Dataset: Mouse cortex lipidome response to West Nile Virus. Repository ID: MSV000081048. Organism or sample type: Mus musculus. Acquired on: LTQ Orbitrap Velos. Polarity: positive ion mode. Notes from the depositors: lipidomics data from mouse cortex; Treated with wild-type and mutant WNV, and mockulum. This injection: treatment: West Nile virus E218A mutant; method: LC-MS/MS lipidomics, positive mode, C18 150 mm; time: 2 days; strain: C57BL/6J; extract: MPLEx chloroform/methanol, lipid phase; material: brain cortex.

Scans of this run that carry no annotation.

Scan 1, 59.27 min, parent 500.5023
strong (>30%): 253.052 347.318 443.127 486.198
medium (5-30%): 137.122

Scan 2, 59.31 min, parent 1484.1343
strong (>30%): 780.600
medium (5-30%): 392.325 704.500 714.337 720.877 735.668 776.105 856.382 857.864 877.475 1044.448 1300.588 1425.032 1466.015

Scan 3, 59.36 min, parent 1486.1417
strong (>30%): 392.289 780.596 781.620 782.609
medium (5-30%): 389.279 390.296 393.291 640.651 704.714 705.687 706.738 955.910 956.820 1032.907

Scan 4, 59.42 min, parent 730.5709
strong (>30%): 364.251 367.330
medium (5-30%): 392.225 418.317 712.595
weak (<5%): 266.264 339.372

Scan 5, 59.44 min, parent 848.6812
strong (>30%): 184.130 452.346 580.518 601.641 613.767 658.025 670.012 707.699
medium (5-30%): 394.752 418.739 497.570 534.394 670.694 806.639

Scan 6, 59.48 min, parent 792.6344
strong (>30%): 184.017
medium (5-30%): 185.020 186.037 651.604

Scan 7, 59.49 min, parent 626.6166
strong (>30%): 262.297 323.275 608.667 626.623
medium (5-30%): 276.038 314.378 340.405 446.300 485.542 521.779 535.867 563.400 566.104 614.637

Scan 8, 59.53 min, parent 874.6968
strong (>30%): 288.150 436.428 517.745 683.809 689.757 691.548 694.212 788.175 815.649 856.674
medium (5-30%): 790.841 859.135

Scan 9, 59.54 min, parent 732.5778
strong (>30%): 184.073 367.321 368.324 369.327
medium (5-30%): 339.289 340.293 341.295 364.261 365.265 366.266
weak (<5%): 185.077 267.288 313.274 314.277

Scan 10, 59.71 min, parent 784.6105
strong (>30%): 184.073
medium (5-30%): 146.982 185.077 359.312 643.591
weak (<5%): 95.085 121.101 125.000 252.267 264.266 360.318 579.532 601.508 686.647

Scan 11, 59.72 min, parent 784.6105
strong (>30%): 643.700
medium (5-30%): 488.457 604.573 622.771 641.751 642.697 686.599 725.489
weak (<5%): 184.032 394.457 487.291 601.670 622.099 644.657

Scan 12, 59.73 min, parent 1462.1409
strong (>30%): 730.648 731.698 732.617 981.873
medium (5-30%): 339.260 364.251 392.296 393.331 394.371 589.694 590.637 953.932 954.860 982.824

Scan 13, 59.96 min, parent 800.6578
strong (>30%): 184.072 741.578
medium (5-30%): 309.008 480.175 482.353 713.103 742.788 757.898 782.864 792.138

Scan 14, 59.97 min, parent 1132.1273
strong (>30%): 480.341 498.427
medium (5-30%): 282.197 411.366 447.019 505.150 520.277 521.354 523.170 555.300 891.553 985.686 1010.078 1095.578

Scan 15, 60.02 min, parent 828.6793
strong (>30%): 687.597 785.555 810.644
medium (5-30%): 183.964 645.626 685.672 686.665 705.713 769.631
weak (<5%): 648.589 758.079 768.974 786.459 811.461

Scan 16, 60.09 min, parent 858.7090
strong (>30%): 264.268 602.586
medium (5-30%): 184.072 207.999 248.944 252.268 282.280 527.614 590.592 597.896 603.582 604.594 620.591 732.248

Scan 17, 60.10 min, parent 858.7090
strong (>30%): 782.658
medium (5-30%): 620.694 673.602 800.780
weak (<5%): 638.492 771.594 781.734 783.502 800.076

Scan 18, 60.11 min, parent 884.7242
strong (>30%): 264.268 628.603
medium (5-30%): 252.269 282.278 616.600 646.617
weak (<5%): 105.135 105.146 118.003 253.016 325.058 514.029 608.582 700.442

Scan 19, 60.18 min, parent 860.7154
strong (>30%): 784.700
medium (5-30%): 621.762 622.656 783.621 801.653 802.651 843.696
weak (<5%): 620.667 640.730 675.789

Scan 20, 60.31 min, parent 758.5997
strong (>30%): 184.084 617.687
medium (5-30%): 365.728 391.278 392.382 394.425 446.196 502.841 580.444 740.743
weak (<5%): 364.234 420.456 601.693 661.680

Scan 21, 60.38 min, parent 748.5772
strong (>30%): 184.068 364.290 607.581
medium (5-30%): 385.329 392.459 650.615 730.086 730.694
weak (<5%): 185.130 339.842 522.436 625.650 649.708

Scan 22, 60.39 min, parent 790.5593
strong (>30%): 184.019 629.694
medium (5-30%): 186.166 285.017 295.304 298.753 391.282 450.370 611.774 628.946 636.959 651.672 693.473 773.724

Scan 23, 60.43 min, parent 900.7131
strong (>30%): 389.347 512.475 759.545 881.911 882.766 883.569
medium (5-30%): 387.182 513.404 715.689 813.524 840.705 842.726 844.441 857.587

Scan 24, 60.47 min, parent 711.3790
strong (>30%): 337.311 694.338
medium (5-30%): 319.290 339.962 425.394 591.584 612.676 613.635 665.430 666.544 693.649
weak (<5%): 530.568 548.630 692.569

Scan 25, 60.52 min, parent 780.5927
strong (>30%): 420.334
medium (5-30%): 361.246 389.387 392.283 737.618 762.620

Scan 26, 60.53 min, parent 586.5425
strong (>30%): 364.422 568.082 569.398
medium (5-30%): 124.153 136.157 251.287 264.307 336.159 340.265 345.747 354.231 357.167 544.445

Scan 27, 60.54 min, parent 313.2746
strong (>30%): 239.269 257.320
medium (5-30%): 81.044 95.048 123.114 125.098 137.154 151.180 165.151
weak (<5%): 103.111 111.130 179.132

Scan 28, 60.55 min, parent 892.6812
strong (>30%): 184.012
medium (5-30%): 606.447 742.041 769.472 794.591 833.643
weak (<5%): 526.496 552.611 729.734 810.806 813.434 832.644 873.850 875.065

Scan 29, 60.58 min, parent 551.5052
strong (>30%): 239.188 240.223 496.327
medium (5-30%): 495.289
weak (<5%): 123.146 137.123 151.037 221.245 222.232 241.257 497.398

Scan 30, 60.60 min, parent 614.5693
strong (>30%): 250.253 262.253 614.566
medium (5-30%): 264.268 268.263 280.263
weak (<5%): 238.252 282.279 596.572

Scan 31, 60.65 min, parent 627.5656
strong (>30%): 311.189 341.264 385.244 609.514 627.571
medium (5-30%): 227.187 269.164 283.160 293.157 297.336 313.288 329.288 387.260
weak (<5%): 535.465

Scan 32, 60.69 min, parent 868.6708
strong (>30%): 183.999 868.678
medium (5-30%): 184.952 683.778 770.526 781.619 792.677
weak (<5%): 208.012 502.190 661.697 745.597 808.560 832.791 850.716

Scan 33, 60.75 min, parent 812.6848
strong (>30%): 184.073 207.998
medium (5-30%): 120.966 146.981 185.077 605.547 627.529
weak (<5%): 109.991 212.145 263.252 294.293 349.162 596.746 609.182

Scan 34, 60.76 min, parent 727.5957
strong (>30%): 364.214 586.599 627.698 629.534 669.479 684.522 685.603 709.000 709.668 710.616 727.592
medium (5-30%): 388.460 522.496 547.545

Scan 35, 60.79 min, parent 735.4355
strong (>30%): 184.049 379.423 380.388 719.461
medium (5-30%): 184.959 322.032 323.142 361.327 362.378 718.798
weak (<5%): 186.154 691.700 701.709 717.848

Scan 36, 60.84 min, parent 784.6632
strong (>30%): 184.073
medium (5-30%): 146.982 185.078 264.268 265.271 392.324 630.594
weak (<5%): 122.938 161.077 241.181 419.272 444.358 588.286 664.206

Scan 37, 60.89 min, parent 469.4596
strong (>30%): 469.465
medium (5-30%): 137.931 273.232 293.278 329.210 381.235 383.288 395.202 399.420 437.230 438.478 450.543
weak (<5%): 254.189 433.393

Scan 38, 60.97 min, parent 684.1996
strong (>30%): 149.045 221.084 225.043 341.017 355.070 359.028 429.089
medium (5-30%): 167.055 239.095 281.051 285.009 299.061 400.985 418.995

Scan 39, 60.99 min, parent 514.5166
strong (>30%): 406.383 478.664 496.288
medium (5-30%): 129.036 441.460 468.461

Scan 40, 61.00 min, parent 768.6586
strong (>30%): 264.268 265.272
medium (5-30%): 252.268 253.272 266.275 282.279 283.283
weak (<5%): 95.086 254.275 284.285 341.360 590.614

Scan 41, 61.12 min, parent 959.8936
strong (>30%): 321.146 371.165 372.076 826.116 827.580 839.535 900.760 903.694 940.818 941.723 942.689
medium (5-30%): 320.300 652.592 675.442

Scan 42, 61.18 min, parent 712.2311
strong (>30%): 294.306 439.383 565.340 694.739 695.587 696.528
medium (5-30%): 299.225 425.406 429.125 430.148 453.433 614.993 671.653 683.009

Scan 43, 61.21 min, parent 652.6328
strong (>30%): 341.356 342.377 634.659 652.624
medium (5-30%): 157.125 158.078 184.065 197.050 211.168 251.156 267.285 367.418 594.712 635.596

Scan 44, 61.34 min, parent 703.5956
strong (>30%): 239.099 364.443 392.361 417.455 575.001 577.509 643.823 644.552 645.839 655.615 686.585
medium (5-30%): 184.095 458.228 685.472

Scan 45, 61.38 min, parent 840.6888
strong (>30%): 655.621
medium (5-30%): 742.649 781.586
weak (<5%): 184.011 633.550 699.606 753.610 780.839 797.592 822.568 823.799

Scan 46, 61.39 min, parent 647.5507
strong (>30%): 287.154 288.231 289.161 342.349 343.291 629.550
medium (5-30%): 204.180 259.198 269.287 270.212 341.338 362.289 363.319 630.525

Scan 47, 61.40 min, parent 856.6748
strong (>30%): 183.982 797.733
medium (5-30%): 673.766 796.732
weak (<5%): 671.691 715.791 799.135 838.679

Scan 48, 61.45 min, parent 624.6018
strong (>30%): 223.997 239.250 241.253 314.367 337.289 568.443 606.955
medium (5-30%): 274.037

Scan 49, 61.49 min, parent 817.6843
strong (>30%): 183.973
medium (5-30%): 184.983 632.608 719.496 774.716
weak (<5%): 330.211 592.719 655.769 799.691 800.841

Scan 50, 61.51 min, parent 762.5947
strong (>30%): 184.068 294.277 664.574
medium (5-30%): 185.223 295.078 367.042 469.215 482.694 538.334 552.133 561.681 566.688 719.789 744.889

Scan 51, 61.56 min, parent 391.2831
strong (>30%): 148.918 294.284
medium (5-30%): 121.049 177.121 279.188 299.194 373.346
weak (<5%): 112.983 166.920 247.234 261.079 265.154 315.177 343.258

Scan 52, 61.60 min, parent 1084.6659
strong (>30%): 1067.438
medium (5-30%): 434.222 458.218 471.223 478.439 505.268 695.787 752.709 996.990 1011.523 1024.856 1068.069
weak (<5%): 750.903 796.411

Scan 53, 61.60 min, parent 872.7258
strong (>30%): 184.073 264.269
medium (5-30%): 185.078 206.073 252.269 425.221 616.600 634.620 687.622 731.598
weak (<5%): 95.085 359.443 606.532 757.918

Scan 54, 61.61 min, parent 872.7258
strong (>30%): 749.576 829.643 836.640 854.450
medium (5-30%): 264.243 413.495 425.303 456.281 514.557 788.751 811.512 838.710 844.475 855.671

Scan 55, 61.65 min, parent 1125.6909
strong (>30%): 955.487 1011.576 1067.624
medium (5-30%): 899.461 1012.661 1107.938
weak (<5%): 332.936 473.295 474.312 475.348 843.527 956.505 984.698 1107.002

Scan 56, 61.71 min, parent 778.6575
strong (>30%): 184.028 616.676
medium (5-30%): 185.085 186.106 297.232 392.365 539.449 637.540 643.574 735.534 760.590 761.849
weak (<5%): 478.521 578.405

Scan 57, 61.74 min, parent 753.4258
strong (>30%): 655.552 695.640 711.531 736.572
medium (5-30%): 183.999 392.446 470.351 612.522 652.519 656.465 694.718 698.524 710.679 735.426

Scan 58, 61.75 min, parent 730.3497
strong (>30%): 339.289
medium (5-30%): 184.073 294.315 367.321 392.292 730.352
weak (<5%): 95.086 97.101 109.101 121.101 135.117 265.253 364.260

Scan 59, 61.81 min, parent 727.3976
strong (>30%): 351.342 352.356 353.348 710.356
medium (5-30%): 333.315 334.412 335.345 339.987 341.025 342.006 708.781 709.727
weak (<5%): 711.167

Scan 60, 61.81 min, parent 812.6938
strong (>30%): 184.073 207.998
medium (5-30%): 120.966 185.078 186.076 284.293 605.548 627.535 632.635 725.380 812.705
weak (<5%): 134.960 426.699 771.849

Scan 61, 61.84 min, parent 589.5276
strong (>30%): 266.223 267.201 571.458
medium (5-30%): 305.972 307.312 309.169 443.443 471.525 515.491 517.651 531.369 553.439 572.545 573.711

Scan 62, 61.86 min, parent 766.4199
strong (>30%): 184.062 264.146 586.672 619.756 620.685 625.656 641.622 642.689 643.409 668.735 723.542
medium (5-30%): 458.432 567.275 722.553

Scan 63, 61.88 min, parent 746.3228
strong (>30%): 183.936 604.621 605.587
medium (5-30%): 379.352 393.421 406.220 603.486 647.526 703.580 727.698 728.540
weak (<5%): 364.155 407.261 648.587

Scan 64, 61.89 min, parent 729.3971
strong (>30%): 184.135 343.901 352.427 391.206 443.113 609.710 639.651 655.903 670.412 711.518 712.491
medium (5-30%): 208.207 392.256 395.375

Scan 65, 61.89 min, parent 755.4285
strong (>30%): 736.499 737.504
medium (5-30%): 120.967 146.981 164.009 184.074 392.282 488.106 571.526 572.528 695.521 706.491 707.493 736.321

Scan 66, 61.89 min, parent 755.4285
strong (>30%): 392.277 614.600 695.536 696.564 697.493 711.653 736.571 737.615
medium (5-30%): 363.366 393.366 613.590 657.643 712.519 738.598

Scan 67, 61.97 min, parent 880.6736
strong (>30%): 793.483
medium (5-30%): 183.969 794.381 862.580
weak (<5%): 526.345 594.489 623.525 757.637 777.642 810.159 863.522

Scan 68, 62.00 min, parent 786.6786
strong (>30%): 183.957 624.780 645.661
medium (5-30%): 727.599 743.517 768.675
weak (<5%): 515.357 601.443 603.830 646.507 663.571 688.786 698.732 726.497

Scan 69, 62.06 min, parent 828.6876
strong (>30%): 183.984 828.687
medium (5-30%): 502.683 667.151 769.545 785.640 810.603 812.120
weak (<5%): 223.987 572.795 704.408 770.326 771.935 786.373

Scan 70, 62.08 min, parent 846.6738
strong (>30%): 846.679
medium (5-30%): 184.073
weak (<5%): 125.000 185.077 186.078 203.052 666.616 684.626

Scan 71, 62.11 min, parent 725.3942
strong (>30%): 351.334 708.375
medium (5-30%): 333.320 339.977 707.478
weak (<5%): 351.966

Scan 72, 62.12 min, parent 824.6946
strong (>30%): 644.688 765.565 806.723
medium (5-30%): 632.722 642.695 643.664 661.954 662.720 683.669
weak (<5%): 377.397 641.602 767.042 781.663 788.538

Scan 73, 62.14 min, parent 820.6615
strong (>30%): 820.664
medium (5-30%): 184.073
weak (<5%): 185.077 186.078

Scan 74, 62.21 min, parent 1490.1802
strong (>30%): 392.290 732.573 733.659 758.579 759.587 983.766
medium (5-30%): 364.247 369.283 393.268 617.631 618.687 981.945 1038.023 1472.762

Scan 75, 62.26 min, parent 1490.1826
strong (>30%): 392.372 732.725 758.639
medium (5-30%): 364.249 369.336 420.391 591.659 617.787 839.384 980.841 982.946 1454.361 1457.980 1471.997

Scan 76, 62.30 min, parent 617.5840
strong (>30%): 307.245 599.554
medium (5-30%): 247.251 264.226 265.197 275.289 281.315 289.352 305.234 309.357 310.366 333.312 351.332 600.677

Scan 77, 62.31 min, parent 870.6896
strong (>30%): 183.988
medium (5-30%): 503.272 537.615
weak (<5%): 427.106 451.000 499.249 522.263 588.450 627.680 631.536 736.271 756.430 844.945 852.948

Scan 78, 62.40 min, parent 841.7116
strong (>30%): 787.344
medium (5-30%): 841.719
weak (<5%): 731.271 783.632 788.443

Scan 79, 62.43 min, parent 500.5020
strong (>30%): 442.372 444.228 483.712
medium (5-30%): 248.127 298.108

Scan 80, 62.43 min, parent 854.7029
strong (>30%): 184.034 795.582 811.587 812.583 836.682
medium (5-30%): 185.059 185.933 589.378 614.474 671.833 673.653 691.711 695.605 837.853

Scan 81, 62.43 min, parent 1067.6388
strong (>30%): 843.392 899.455 955.518
medium (5-30%): 417.286 787.328 1011.581
weak (<5%): 367.043 650.460 804.034 844.155 919.385

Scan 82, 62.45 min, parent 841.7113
strong (>30%): 782.596 841.712
medium (5-30%): 184.056
weak (<5%): 555.646 586.418 656.702 658.605 709.638 781.957 783.663 811.754 813.528 823.745 825.179

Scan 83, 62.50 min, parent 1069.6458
strong (>30%): 844.396 845.398 900.461 901.461 956.520 957.526
medium (5-30%): 146.984 592.942 788.327 789.340 833.803 843.392 961.187 1013.586

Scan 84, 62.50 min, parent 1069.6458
strong (>30%): 1013.576
medium (5-30%): 957.507 1012.630
weak (<5%): 956.532 1014.485

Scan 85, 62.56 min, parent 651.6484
strong (>30%): 341.296 342.272 634.739
medium (5-30%): 144.938 155.142 157.207 185.151 213.172 241.151 249.212 265.216 396.352 560.514 622.791

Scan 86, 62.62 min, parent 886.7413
strong (>30%): 264.268
medium (5-30%): 252.268 282.279
weak (<5%): 106.854 121.103 184.073 246.785 323.005 351.002 429.795 576.268 603.584 631.594 849.474

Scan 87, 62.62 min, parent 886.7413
strong (>30%): 850.714
medium (5-30%): 519.230 643.588 851.892 868.656 869.802
weak (<5%): 219.079 528.362 551.700 568.804 629.364 630.427 657.509 724.550

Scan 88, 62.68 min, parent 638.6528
strong (>30%): 249.189 494.675 581.309 582.172 612.485 613.895 620.714
medium (5-30%): 365.158 419.975

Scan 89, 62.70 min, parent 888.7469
strong (>30%): 812.802 888.745
medium (5-30%): 552.647 553.501 581.419 584.301 627.650 649.799 650.852 748.382 830.743 851.663 870.474 871.788

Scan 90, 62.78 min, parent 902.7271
strong (>30%): 846.596 884.700 902.726
medium (5-30%): 401.274 619.216 647.056 663.720 697.382 732.431 790.196 800.490 843.485 860.754 885.640

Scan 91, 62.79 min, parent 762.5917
strong (>30%): 184.048 621.368
medium (5-30%): 294.675 326.327 339.729 378.339 448.433 510.384 524.109 552.414 579.852 636.442 643.321 744.767
